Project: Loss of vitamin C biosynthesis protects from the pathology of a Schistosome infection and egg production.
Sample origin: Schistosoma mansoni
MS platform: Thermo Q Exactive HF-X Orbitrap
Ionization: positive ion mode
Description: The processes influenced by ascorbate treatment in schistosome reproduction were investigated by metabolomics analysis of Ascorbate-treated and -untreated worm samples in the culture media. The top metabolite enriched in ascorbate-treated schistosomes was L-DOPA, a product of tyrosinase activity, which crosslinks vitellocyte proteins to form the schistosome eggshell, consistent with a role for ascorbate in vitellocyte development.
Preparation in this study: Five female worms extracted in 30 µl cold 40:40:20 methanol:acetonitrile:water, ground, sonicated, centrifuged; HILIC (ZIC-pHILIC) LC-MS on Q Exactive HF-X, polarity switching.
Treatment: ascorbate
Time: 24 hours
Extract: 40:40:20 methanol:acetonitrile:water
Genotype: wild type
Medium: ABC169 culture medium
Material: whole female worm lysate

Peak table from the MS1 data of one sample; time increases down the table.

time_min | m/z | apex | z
2.75 | 436.354 | 1.5e6 | 1
2.75 | 568.338 | 1.3e6 | 1
2.75 | 371.326 | 1.2e6 | -
2.75 | 606.447 | 1.1e6 | 1
2.75 | 428.372 | 1.1e6 | -
2.75 | 160.042 | 9.9e5 | -
2.75 | 580.432 | 9.6e5 | -
2.75 | 254.247 | 9.0e5 | -
2.75 | 225.416 | 8.9e5 | -
2.75 | 335.105 | 8.1e5 | -
2.75 | 286.273 | 7.6e5 | -
2.75 | 538.422 | 7.4e5 | -
2.75 | 434.338 | 6.8e5 | -
2.75 | 600.400 | 6.6e5 | -
2.75 | 272.257 | 6.2e5 | -
2.75 | 278.232 | 5.6e5 | -
2.75 | 594.447 | 5.3e5 | -
2.75 | 399.357 | 4.1e5 | -
2.75 | 250.252 | 4.0e5 | -
2.75 | 689.558 | 3.6e5 | -
2.75 | 426.356 | 3.1e5 | -
2.75 | 262.201 | 3.1e5 | -
2.75 | 604.433 | 2.8e5 | -
2.75 | 77.878 | 2.8e5 | -
2.75 | 77.810 | 2.7e5 | -
2.75 | 300.469 | 2.6e5 | -
2.75 | 111.055 | 2.5e5 | -
2.77 | 240.231 | 1.7e6 | 1
2.77 | 263.142 | 1.6e6 | -
2.77 | 494.322 | 1.5e6 | -
2.77 | 161.092 | 1.5e6 | -
2.77 | 80.049 | 1.4e6 | -
2.77 | 641.448 | 1.2e6 | -
2.77 | 506.358 | 1.2e6 | -
2.77 | 613.416 | 1.0e6 | -
2.77 | 124.052 | 1.0e6 | -
2.77 | 302.305 | 9.7e5 | -
2.77 | 534.294 | 8.9e5 | -
2.77 | 562.325 | 8.8e5 | -
2.77 | 538.385 | 8.3e5 | -
2.77 | 125.071 | 8.2e5 | -
2.77 | 312.325 | 7.9e5 | -
2.77 | 536.370 | 6.5e5 | -
2.77 | 309.126 | 6.4e5 | -
2.77 | 380.330 | 6.4e5 | -
2.77 | 494.360 | 6.4e5 | -
2.77 | 444.367 | 6.2e5 | -
2.77 | 169.133 | 5.7e5 | -
2.77 | 176.070 | 5.0e5 | -
2.77 | 102.055 | 4.9e5 | -
2.77 | 316.320 | 4.7e5 | -
2.77 | 524.147 | 4.0e5 | -
2.77 | 97.039 | 4.0e5 | -
2.77 | 77.821 | 3.7e5 | -
2.77 | 719.568 | 3.6e5 | -
2.77 | 98.984 | 3.5e5 | -
2.77 | 496.541 | 3.4e5 | -
2.77 | 218.175 | 3.4e5 | -
2.77 | 164.082 | 3.3e5 | -
2.77 | 96.044 | 2.3e5 | -
2.77 | 262.252 | 2.3e5 | -
2.77 | 77.843 | 2.2e5 | -
2.77 | 113.283 | 2.0e5 | -
2.77 | 89.508 | 2.0e5 | -
2.79 | 530.323 | 1.5e6 | -
2.79 | 518.320 | 1.5e6 | 1
2.79 | 341.305 | 1.4e6 | -
2.79 | 480.307 | 1.3e6 | -
2.79 | 298.096 | 8.4e5 | -
2.79 | 138.054 | 7.7e5 | -
2.79 | 452.313 | 7.1e5 | -
2.79 | 478.327 | 6.7e5 | -
2.79 | 94.065 | 6.2e5 | -
2.79 | 627.533 | 5.8e5 | -
2.79 | 454.328 | 5.0e5 | -
2.79 | 628.536 | 4.6e5 | -
2.79 | 84.081 | 4.3e5 | -
2.79 | 504.306 | 4.1e5 | -
2.79 | 389.304 | 3.9e5 | -
2.79 | 84.044 | 3.3e5 | -
2.79 | 144.065 | 3.2e5 | -
2.79 | 77.866 | 2.4e5 | -
2.79 | 122.096 | 2.4e5 | -
2.79 | 458.347 | 2.3e5 | -
2.79 | 424.281 | 2.3e5 | -
2.79 | 126.055 | 2.2e5 | -
2.80 | 188.128 | 1.5e6 | -
2.80 | 118.110 | 1.3e6 | -
2.80 | 245.091 | 9.5e5 | -
2.80 | 207.112 | 5.8e5 | -
2.80 | 410.265 | 2.8e5 | -
2.82 | 840.573 | 5.8e5 | 1
2.82 | 838.557 | 3.6e5 | -
2.82 | 860.612 | 3.5e5 | -
2.82 | 746.567 | 3.1e5 | -
2.82 | 770.605 | 2.4e5 | -
2.82 | 72.081 | 1.5e5 | -
2.84 | 706.537 | 2.6e5 | -
2.84 | 111.091 | 1.5e5 | -
2.84 | 118.425 | 1.4e5 | -
2.86 | 171.112 | 5.5e5 | -
2.86 | 219.133 | 3.6e5 | -
2.86 | 352.197 | 3.2e5 | -
2.86 | 864.644 | 2.5e5 | -
2.86 | 207.123 | 1.2e5 | -
2.86 | 156.933 | 1.0e5 | -
2.88 | 251.150 | 1.9e6 | -
2.88 | 305.123 | 3.1e5 | -
2.88 | 226.118 | 1.8e5 | -
2.88 | 246.144 | 1.5e5 | -
2.88 | 354.284 | 1.4e5 | -
2.90 | 763.593 | 1.3e5 | -
2.90 | 194.153 | 1.1e5 | -
2.92 | 239.105 | 6.8e5 | -
2.92 | 119.084 | 4.3e5 | -
2.92 | 110.071 | 3.1e5 | -
2.94 | 74.060 | 1.6e6 | -
2.94 | 168.065 | 1.1e6 | -
2.94 | 150.112 | 1.1e6 | -
2.94 | 463.145 | 1.9e5 | -
2.94 | 317.215 | 1.1e5 | -
2.94 | 146.117 | 1.1e5 | -
2.96 | 404.205 | 1.1e5 | -
2.96 | 170.081 | 1.0e5 | -
2.97 | 189.123 | 3.5e5 | -
2.97 | 233.149 | 3.3e5 | -
2.97 | 205.118 | 2.6e5 | -
2.97 | 252.153 | 2.3e5 | -
2.97 | 344.160 | 2.1e5 | -
2.97 | 840.638 | 2.1e5 | -
2.97 | 120.093 | 1.9e5 | -
2.97 | 175.107 | 1.8e5 | -
2.97 | 244.201 | 1.5e5 | -
2.97 | 229.154 | 1.4e5 | -
2.97 | 725.530 | 1.0e5 | -
2.99 | 95.060 | 7.8e5 | -
2.99 | 162.112 | 4.4e5 | -
2.99 | 112.087 | 3.8e5 | -
2.99 | 118.425 | 2.5e5 | -
2.99 | 117.034 | 1.5e5 | -
2.99 | 243.182 | 1.4e5 | -
2.99 | 139.050 | 8.3e4 | -
3.01 | 150.055 | 5.8e5 | -
3.01 | 90.091 | 4.5e5 | -
3.01 | 98.071 | 3.2e5 | -
3.01 | 794.569 | 2.8e5 | -
3.01 | 774.599 | 2.3e5 | 1
3.01 | 387.179 | 2.0e5 | -
3.01 | 330.227 | 1.9e5 | -
3.01 | 119.152 | 1.5e5 | -
3.01 | 109.076 | 1.2e5 | -
3.03 | 832.582 | 5.0e5 | -
3.03 | 804.550 | 2.9e5 | -
3.05 | 117.102 | 2.9e5 | -
3.05 | 781.554 | 2.2e5 | -
3.05 | 865.648 | 1.6e5 | -
3.05 | 313.142 | 1.6e5 | -
3.05 | 859.603 | 1.2e5 | -
3.07 | 105.042 | 1.6e6 | -
3.07 | 257.146 | 1.1e6 | -
3.07 | 214.252 | 8.9e5 | -
3.07 | 785.651 | 2.0e5 | -
3.07 | 554.439 | 1.9e5 | -
3.07 | 414.321 | 1.2e5 | -
3.07 | 114.073 | 8.2e4 | -
3.09 | 334.337 | 2.4e5 | -
3.09 | 815.634 | 2.2e5 | -
3.09 | 820.524 | 1.7e5 | -
3.09 | 752.557 | 1.3e5 | -
3.11 | 122.081 | 6.4e5 | -
3.11 | 214.090 | 4.9e5 | -
3.11 | 863.633 | 2.6e5 | -
3.11 | 429.088 | 2.1e5 | -
3.11 | 750.542 | 1.9e5 | -
3.11 | 781.620 | 1.1e5 | -
3.13 | 76.039 | 1.8e5 | -
3.13 | 100.075 | 1.6e5 | -
3.13 | 276.133 | 1.5e5 | -
3.15 | 199.180 | 2.0e5 | -
3.15 | 768.587 | 1.6e5 | -
3.15 | 798.538 | 1.4e5 | -
3.16 | 830.566 | 2.1e5 | -
3.16 | 172.116 | 8.2e4 | -
3.18 | 273.297 | 4.4e5 | -
3.20 | 214.180 | 2.4e5 | -
3.20 | 675.542 | 1.8e5 | -
3.22 | 250.050 | 4.6e5 | -
3.22 | 116.107 | 2.7e5 | -
3.22 | 663.451 | 2.2e5 | -
3.22 | 108.057 | 1.8e5 | -
3.22 | 100.112 | 1.5e5 | -
3.22 | 146.117 | 1.4e5 | -
3.22 | 769.555 | 1.3e5 | -
3.22 | 89.071 | 1.2e5 | -
3.22 | 204.102 | 8.3e4 | -
3.24 | 119.083 | 6.1e5 | -
3.24 | 231.170 | 5.5e5 | -
3.24 | 284.294 | 4.2e5 | -
3.24 | 285.297 | 1.6e5 | -
3.24 | 366.291 | 1.0e5 | -
